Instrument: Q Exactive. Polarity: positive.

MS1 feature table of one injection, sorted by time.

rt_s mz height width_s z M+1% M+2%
388 113.107 9.4e4 26 - - -
388 240.071 7.4e4 45 - - -
388 102.059 6.4e4 23 - - -
388 152.057 5.1e4 14 - - -
388 586.224 4.9e4 6 - - -
388 305.134 4.3e4 29 - - -
390 126.055 4.3e4 18 - - -
390 347.077 4.0e4 21 - - -
391 481.194 6.5e4 36 - - -
391 423.141 5.0e4 30 - - -
391 229.155 4.7e4 35 - - -
393 101.115 6.3e4 51 - - -
393 549.206 4.8e4 38 - - -
393 326.108 4.7e4 21 - - -
394 146.045 3.1e5 20 - - -
394 524.178 4.8e4 27 - - -
394 198.160 3.9e4 14 - - -
396 180.050 8.4e4 17 - - -
396 173.165 6.9e4 15 - - -
396 134.081 5.9e4 27 - - -
396 102.058 4.0e4 11 - - -
397 230.027 1.5e5 50 - - -
397 206.048 8.5e4 38 - - -
397 128.034 6.9e4 21 - - -
397 402.053 6.9e4 62 - - -
397 198.124 4.8e4 18 - - -
397 207.061 4.1e4 20 - - -
399 202.082 2.4e5 18 - - -
399 282.982 6.2e4 51 - - -
399 126.101 4.9e4 17 - - -
399 201.051 4.8e4 30 - - -
402 234.077 2.2e5 154 1 15 -
402 232.043 2.1e5 41 - - -
402 400.053 1.2e5 65 - - -
402 423.031 1.2e5 57 - - -
402 329.095 4.7e4 27 - - -
402 150.076 4.1e4 36 - - -
403 401.049 4.6e5 63 - - -
403 304.150 2.1e5 18 1 14 -
403 249.108 2.1e5 11 - - -
403 245.026 2.0e5 44 - - -
403 428.084 1.9e5 9 - - -
403 165.087 1.8e5 11 - - -
403 311.167 9.4e4 20 - - -
403 157.170 6.5e4 63 - - -
403 261.000 5.3e4 42 - - -
403 276.071 5.2e4 20 - - -
403 247.042 5.0e4 41 - - -
403 348.161 4.9e4 14 - - -
403 132.077 4.2e4 12 - - -
405 125.035 1.4e5 17 - - -
405 214.032 9.9e4 39 - - -
405 236.064 8.1e4 20 - - -
405 311.037 5.9e4 33 - - -
405 420.149 5.7e4 36 - - -
406 190.082 1.8e5 20 - - -
406 339.150 1.3e5 35 - - -
406 281.098 9.6e4 27 - - -
406 511.028 8.7e4 51 - - -
406 115.123 8.4e4 68 - - -
406 276.119 7.5e4 20 - - -
406 218.113 6.4e4 17 - - -
406 159.151 6.4e4 17 - - -
406 417.023 6.0e4 65 - - -
406 127.050 5.3e4 56 - - -
406 291.129 4.9e4 21 - - -
408 347.108 1.3e5 48 - - -
409 267.008 3.8e5 48 1 9 -
409 296.148 1.6e5 14 - - -
409 163.071 1.1e5 23 - - -
409 211.012 7.2e4 20 - - -
409 430.125 5.0e4 41 - - -
411 349.104 1.3e5 18 - - -
411 290.134 1.3e5 14 - - -
411 478.098 4.6e4 27 - - -
411 332.133 4.4e4 20 - - -
412 466.119 2.0e5 59 1 24 -
412 194.118 1.7e5 220 - - -
412 471.031 8.4e4 30 - - -
412 510.162 6.4e4 20 - - -
412 414.068 4.9e4 38 - - -
412 448.053 4.4e4 23 - - -
412 85.028 4.4e4 36 - - -
412 222.116 4.1e4 36 - - -
412 435.080 4.0e4 35 - - -
414 455.057 2.5e5 42 1 17 -
414 123.097 1.5e5 20 - - -
414 528.173 1.0e5 14 - - -
414 454.061 6.0e4 45 - - -
414 470.152 5.2e4 18 - - -
414 496.146 5.0e4 32 - - -
414 288.203 4.7e4 23 - - -
414 348.109 4.7e4 20 - - -
414 499.194 4.2e4 26 - - -
414 464.139 4.1e4 11 - - -
414 516.176 4.0e4 9 - - -
415 72.081 4.1e5 20 - - -
415 162.998 9.4e4 68 - - -
415 244.079 8.5e4 24 - - -
415 177.088 7.5e4 23 - - -
